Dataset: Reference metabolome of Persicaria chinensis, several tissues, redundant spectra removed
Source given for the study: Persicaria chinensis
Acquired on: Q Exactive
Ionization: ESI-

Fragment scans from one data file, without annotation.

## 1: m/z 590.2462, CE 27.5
<mz_array>61.9884</mz_array>
<intensity_array>100</intensity_array>

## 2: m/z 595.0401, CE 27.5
<mz_array>116.9287 99.9259 269.0820 117.9289 322.1087 109.0297 300.9996 432.1447</mz_array>
<intensity_array>100 9 9 4 4 3 3 3</intensity_array>

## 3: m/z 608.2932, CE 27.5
<mz_array>61.9884</mz_array>
<intensity_array>100</intensity_array>

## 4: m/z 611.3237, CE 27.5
<mz_array>88.9882 263.1000 60.9931</mz_array>
<intensity_array>100 18 10</intensity_array>

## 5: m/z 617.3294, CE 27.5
<mz_array>59.0138 103.0150 75.0088 85.9129</mz_array>
<intensity_array>100 67 8 6</intensity_array>

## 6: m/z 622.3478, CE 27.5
<mz_array>59.0138 103.0151 102.9569</mz_array>
<intensity_array>100 95 4</intensity_array>

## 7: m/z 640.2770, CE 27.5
<mz_array>312.1245 148.0532 178.0512 297.1008 135.0455 190.0513 313.1278 61.9883 68.9834 176.0356 134.0376</mz_array>
<intensity_array>100 41 26 12 11 11 9 5 4 4 2</intensity_array>

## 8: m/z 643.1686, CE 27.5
<mz_array>299.9916 315.0151 643.1669 270.9888 61.9884 298.9836 314.0076 136.0167 151.0404 300.9955 316.0194 300.0261 491.2090 152.0438</mz_array>
<intensity_array>100 75 70 25 21 21 14 10 9 7 6 4 4 3</intensity_array>

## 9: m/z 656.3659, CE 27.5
<mz_array>61.9883</mz_array>
<intensity_array>100</intensity_array>

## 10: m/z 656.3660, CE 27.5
<mz_array>61.9884</mz_array>
<intensity_array>100</intensity_array>

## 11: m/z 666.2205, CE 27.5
<mz_array>298.1086 135.0454 367.1035 299.1118 178.0513 205.0507 148.0532 161.0247 190.0273 136.0771 107.0505 149.0245</mz_array>
<intensity_array>100 37 9 9 7 5 5 4 3 2 2 2</intensity_array>

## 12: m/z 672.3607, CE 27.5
<mz_array>61.9883</mz_array>
<intensity_array>100</intensity_array>

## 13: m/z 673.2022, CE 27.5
<mz_array>96.9602 673.2028 79.9575</mz_array>
<intensity_array>100 8 3</intensity_array>

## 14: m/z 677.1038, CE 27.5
<mz_array>80.9653 179.0387 479.0470</mz_array>
<intensity_array>100 6 3</intensity_array>

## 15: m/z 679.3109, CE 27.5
<mz_array>61.9883 209.1183 197.1185 679.3090 227.1290 253.0941 445.2075 433.2104 198.1220 625.3224</mz_array>
<intensity_array>100 46 34 10 10 5 4 3 3 2</intensity_array>

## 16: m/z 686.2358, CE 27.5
<mz_array>61.9884</mz_array>
<intensity_array>100</intensity_array>

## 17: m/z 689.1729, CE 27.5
<mz_array>300.9992 689.1727 302.0026 229.0144 275.0208 201.0196 299.9910 185.0246 257.0089 283.9968</mz_array>
<intensity_array>100 15 9 4 3 2 2 2 2 2</intensity_array>

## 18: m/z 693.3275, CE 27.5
<mz_array>295.2284 70.9045 145.0294 209.1189 78.9592 152.9961 595.2661 617.0513 531.2830 211.1342 69.0081 139.9173</mz_array>
<intensity_array>100 98 70 57 54 50 47 39 37 37 35 33</intensity_array>

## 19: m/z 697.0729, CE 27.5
<mz_array>96.9602 301.0355 79.9575 151.0039 637.0504</mz_array>
<intensity_array>100 6 3 3 3</intensity_array>

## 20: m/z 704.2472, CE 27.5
<mz_array>61.9884</mz_array>
<intensity_array>100</intensity_array>

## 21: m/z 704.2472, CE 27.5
<mz_array>61.9884</mz_array>
<intensity_array>100</intensity_array>

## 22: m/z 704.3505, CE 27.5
<mz_array>61.9883</mz_array>
<intensity_array>100</intensity_array>

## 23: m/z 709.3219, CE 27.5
<mz_array>369.3482 211.1353 208.0753 255.1009 438.9540</mz_array>
<intensity_array>100 97 90 86 85</intensity_array>

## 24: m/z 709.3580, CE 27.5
<mz_array>211.1341 447.2226 212.1371 183.1398 199.0968 59.0137 233.1163 293.2124 235.0830 253.0924</mz_array>
<intensity_array>100 12 10 9 8 8 6 5 5 5</intensity_array>

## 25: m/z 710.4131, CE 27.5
<mz_array>277.2176 255.2338 171.1030 78.9591 152.9958 693.3942 559.0709 550.6894 201.1140 158.1344 52.0671 94.8676 236.2350 498.1789</mz_array>
<intensity_array>100 99 97 54 42 38 34 33 32 31 29 28 28 26</intensity_array>

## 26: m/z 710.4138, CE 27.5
<mz_array>171.1031 255.2331 152.9965 78.9590 277.2184 379.3249 267.2094 554.6625 201.1136 201.9277 286.8501 356.3484 88.0439 308.0540</mz_array>
<intensity_array>100 88 53 45 39 23 22 20 19 19 18 18 17 17</intensity_array>

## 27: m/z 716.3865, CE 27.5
<mz_array>211.1342 447.2243 212.1375 183.1392 253.0930 61.9883 623.3433</mz_array>
<intensity_array>100 10 9 5 4 2 2</intensity_array>

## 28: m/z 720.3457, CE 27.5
<mz_array>61.9883</mz_array>
<intensity_array>100</intensity_array>

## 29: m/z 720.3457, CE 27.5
<mz_array>61.9884</mz_array>
<intensity_array>100</intensity_array>

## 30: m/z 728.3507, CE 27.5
<mz_array>61.9884 535.6955 582.1659 259.9711 214.8361 79.9903</mz_array>
<intensity_array>100 4 3 3 3 3</intensity_array>

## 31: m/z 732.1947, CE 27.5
<mz_array>433.0776 301.0350 300.0278 271.0251 255.0300 434.0814 151.0038 243.0299 302.0393 272.0295 298.1095 178.9990 301.0007 61.9883</mz_array>
<intensity_array>100 65 62 36 19 14 9 7 6 6 6 5 5 4</intensity_array>

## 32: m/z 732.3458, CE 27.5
<mz_array>61.9883 211.1341 209.1185</mz_array>
<intensity_array>100 12 10</intensity_array>

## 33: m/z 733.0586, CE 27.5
<mz_array>96.9602 635.0892 169.0144 125.0246 79.9575 636.0931</mz_array>
<intensity_array>100 14 13 11 3 3</intensity_array>

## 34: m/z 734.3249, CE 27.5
<mz_array>61.9883</mz_array>
<intensity_array>100</intensity_array>

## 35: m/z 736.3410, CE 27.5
<mz_array>61.9883 68.9720 277.2167</mz_array>
<intensity_array>100 9 2</intensity_array>

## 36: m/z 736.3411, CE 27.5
<mz_array>61.9884</mz_array>
<intensity_array>100</intensity_array>

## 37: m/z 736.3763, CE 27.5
<mz_array>61.9883 209.1186 291.1967</mz_array>
<intensity_array>100 4 4</intensity_array>

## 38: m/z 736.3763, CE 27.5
<mz_array>61.9883</mz_array>
<intensity_array>100</intensity_array>

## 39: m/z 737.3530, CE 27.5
<mz_array>61.9884 209.1187 223.1338 197.1185 737.3441 80.9652 211.1342 309.2079 71.0138 291.1967 210.1218 227.1295 253.0945</mz_array>
<intensity_array>100 20 9 8 8 6 5 4 3 3 3 3 2</intensity_array>

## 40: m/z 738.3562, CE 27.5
<mz_array>61.9883</mz_array>
<intensity_array>100</intensity_array>

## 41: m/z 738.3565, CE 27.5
<mz_array>61.9884</mz_array>
<intensity_array>100</intensity_array>

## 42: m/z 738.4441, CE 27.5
<mz_array>61.9883</mz_array>
<intensity_array>100</intensity_array>

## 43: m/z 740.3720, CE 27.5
<mz_array>61.9884</mz_array>
<intensity_array>100</intensity_array>

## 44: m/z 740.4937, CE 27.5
<mz_array>61.9884</mz_array>
<intensity_array>100</intensity_array>

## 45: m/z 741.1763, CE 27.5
<mz_array>116.9287 99.9260 117.9288</mz_array>
<intensity_array>100 12 7</intensity_array>

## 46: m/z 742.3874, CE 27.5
<mz_array>61.9884</mz_array>
<intensity_array>100</intensity_array>

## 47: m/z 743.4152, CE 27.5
<mz_array>255.2337 509.2906 61.9882 107.9594 261.9987</mz_array>
<intensity_array>100 71 69 55 47</intensity_array>

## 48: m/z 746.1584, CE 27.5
<mz_array>300.0278 315.0514 683.1614 271.0250 61.9884 116.9287 255.0305 684.1667 117.9287 316.0534 299.0197 301.0329 477.1028 125.0242</mz_array>
<intensity_array>100 89 52 36 35 25 18 15 10 9 9 8 8 6</intensity_array>

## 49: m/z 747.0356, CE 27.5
<mz_array>96.9602 79.9575</mz_array>
<intensity_array>100 4</intensity_array>

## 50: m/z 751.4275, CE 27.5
<mz_array>223.1341 309.2074 291.1970 253.0933 459.2238 195.1392 205.1235 224.1373 310.2105 59.0139 292.2004 235.0826 71.0140 179.1444</mz_array>
<intensity_array>100 55 35 11 11 10 10 9 6 5 4 4 4 4</intensity_array>

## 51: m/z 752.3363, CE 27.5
<mz_array>61.9884 209.1183</mz_array>
<intensity_array>100 3</intensity_array>

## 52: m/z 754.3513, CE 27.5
<mz_array>61.9883</mz_array>
<intensity_array>100</intensity_array>

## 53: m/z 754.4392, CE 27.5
<mz_array>61.9884</mz_array>
<intensity_array>100</intensity_array>

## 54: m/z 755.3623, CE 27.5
<mz_array>61.9883 209.1184 273.1707 82.9542 755.3528 227.1293 253.0929 96.9601 210.1214 80.9168 80.9650 309.2073 71.0140 102.1257</mz_array>
<intensity_array>100 65 46 26 15 12 10 9 8 6 6 5 5 4</intensity_array>

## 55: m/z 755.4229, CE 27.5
<mz_array>209.1185 309.2075 291.1965 227.1292 253.0924 210.1223 310.2103 197.1180 165.1288 292.2005 83.0503 71.0138 171.1028 163.1128</mz_array>
<intensity_array>100 44 37 14 10 8 6 5 5 5 5 4 4 4</intensity_array>

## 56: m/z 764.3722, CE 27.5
<mz_array>61.9884 69.5033 69.4990 361.8725 724.7984 326.6460 133.7248 306.6223 99.7957 91.5866 72.4048</mz_array>
<intensity_array>100 7 7 3 3 2 2 2 2 2 2</intensity_array>

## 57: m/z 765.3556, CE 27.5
<mz_array>88.9881 60.9931 89.0245</mz_array>
<intensity_array>100 19 2</intensity_array>

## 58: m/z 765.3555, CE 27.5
<mz_array>88.9881 60.9931 89.0246</mz_array>
<intensity_array>100 18 4</intensity_array>

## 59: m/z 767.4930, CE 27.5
<mz_array>88.9882 60.9931</mz_array>
<intensity_array>100 16</intensity_array>

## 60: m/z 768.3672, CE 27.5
<mz_array>61.9884</mz_array>
<intensity_array>100</intensity_array>

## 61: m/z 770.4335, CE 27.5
<mz_array>61.9884</mz_array>
<intensity_array>100</intensity_array>

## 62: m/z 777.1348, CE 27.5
<mz_array>96.9602 319.0493 320.0521</mz_array>
<intensity_array>100 35 2</intensity_array>

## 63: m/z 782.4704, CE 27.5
<mz_array>211.1347 277.2182 228.9226 176.8214 271.3040</mz_array>
<intensity_array>100 56 15 9 9</intensity_array>

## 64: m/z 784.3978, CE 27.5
<mz_array>61.9883</mz_array>
<intensity_array>100</intensity_array>

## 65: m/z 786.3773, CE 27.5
<mz_array>61.9883</mz_array>
<intensity_array>100</intensity_array>

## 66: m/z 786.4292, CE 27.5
<mz_array>61.9884</mz_array>
<intensity_array>100</intensity_array>

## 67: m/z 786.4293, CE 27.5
<mz_array>61.9884</mz_array>
<intensity_array>100</intensity_array>

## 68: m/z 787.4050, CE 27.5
<mz_array>61.9884 309.2076 223.1339 291.1960 787.4005 209.1189 59.0138 70.8789 466.4221 456.5261 211.1349 199.7980 67.8938</mz_array>
<intensity_array>100 90 60 48 32 16 15 12 9 9 8 8 8</intensity_array>

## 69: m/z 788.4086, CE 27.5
<mz_array>61.9884</mz_array>
<intensity_array>100</intensity_array>

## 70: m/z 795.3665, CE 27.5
<mz_array>88.9881 60.9931</mz_array>
<intensity_array>100 18</intensity_array>

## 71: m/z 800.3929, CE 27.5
<mz_array>61.9884</mz_array>
<intensity_array>100</intensity_array>

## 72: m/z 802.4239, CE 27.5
<mz_array>61.9884</mz_array>
<intensity_array>100</intensity_array>

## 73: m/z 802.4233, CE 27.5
<mz_array>61.9884</mz_array>
<intensity_array>100</intensity_array>

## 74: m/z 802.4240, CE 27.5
<mz_array>61.9884</mz_array>
<intensity_array>100</intensity_array>

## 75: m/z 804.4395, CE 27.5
<mz_array>61.9884</mz_array>
<intensity_array>100</intensity_array>

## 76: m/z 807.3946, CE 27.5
<mz_array>145.0300 209.1186 117.0347 307.1918 150.0329 325.2023 543.2848 807.3955 581.1575 61.9882 528.9933 341.8286 441.7164 151.0411</mz_array>
<intensity_array>100 85 64 42 32 29 27 20 17 17 15 15 15 14</intensity_array>

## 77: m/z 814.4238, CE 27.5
<mz_array>61.9884 211.1339</mz_array>
<intensity_array>100 2</intensity_array>

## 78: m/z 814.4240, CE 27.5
<mz_array>61.9884</mz_array>
<intensity_array>100</intensity_array>

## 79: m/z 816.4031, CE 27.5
<mz_array>61.9883</mz_array>
<intensity_array>100</intensity_array>

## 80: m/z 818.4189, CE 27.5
<mz_array>61.9883</mz_array>
<intensity_array>100</intensity_array>

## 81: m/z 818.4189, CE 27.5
<mz_array>61.9883</mz_array>
<intensity_array>100</intensity_array>

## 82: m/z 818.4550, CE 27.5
<mz_array>61.9883 291.1967 309.2077</mz_array>
<intensity_array>100 11 8</intensity_array>

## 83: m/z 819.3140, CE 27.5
<mz_array>623.2405 460.1771 624.2429 150.0322 68.9650 444.1457 267.0664 283.0973 336.1244 214.0512 445.1527 771.2946 109.0298 281.0814</mz_array>
<intensity_array>100 27 23 18 17 16 12 11 11 10 9 8 8 7</intensity_array>

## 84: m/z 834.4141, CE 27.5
<mz_array>61.9883</mz_array>
<intensity_array>100</intensity_array>

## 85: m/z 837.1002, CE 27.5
<mz_array>337.0203 205.0506 193.0142 249.0405 163.0401 300.9990 161.0608 483.0776 338.0233 187.0401 275.0205 133.0661 125.0245 151.0402</mz_array>
<intensity_array>100 27 20 20 19 14 12 11 10 10 10 7 7 6</intensity_array>

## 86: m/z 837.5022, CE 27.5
<mz_array>309.2077 291.1970 310.2115 253.0935 247.2068 292.2010 209.1194 291.2295 165.1288 273.1878 71.0139 293.2125 61.9884 163.1133</mz_array>
<intensity_array>100 86 11 10 9 8 6 5 5 4 4 4 3 3</intensity_array>

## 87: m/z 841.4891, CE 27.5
<mz_array>793.3345 277.2169 78.9592 96.9599</mz_array>
<intensity_array>100 76 74 73</intensity_array>

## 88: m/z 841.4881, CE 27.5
<mz_array>69.2267 69.2227 121.3206 189.0099 245.5888 129.8348 74.2132 139.8327 205.5093</mz_array>
<intensity_array>100 32 20 20 18 18 17 16 15</intensity_array>

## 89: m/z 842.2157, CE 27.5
<mz_array>61.9884 145.0297 779.2200 117.0348 633.1819 780.2224 163.0403 119.0505 146.0331</mz_array>
<intensity_array>100 52 17 16 7 5 4 4 3</intensity_array>

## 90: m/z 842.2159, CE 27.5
<mz_array>61.9884 145.0298 117.0348 779.2198 633.1836</mz_array>
<intensity_array>100 24 8 6 4</intensity_array>

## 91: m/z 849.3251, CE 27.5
<mz_array>464.1717 285.0771 301.1081 271.0613 300.1004 286.0842 287.0925 270.0536 465.1748 199.0402 227.0351 255.0662 272.0677 191.0715</mz_array>
<intensity_array>100 55 39 37 31 30 22 18 16 12 12 10 7 7</intensity_array>
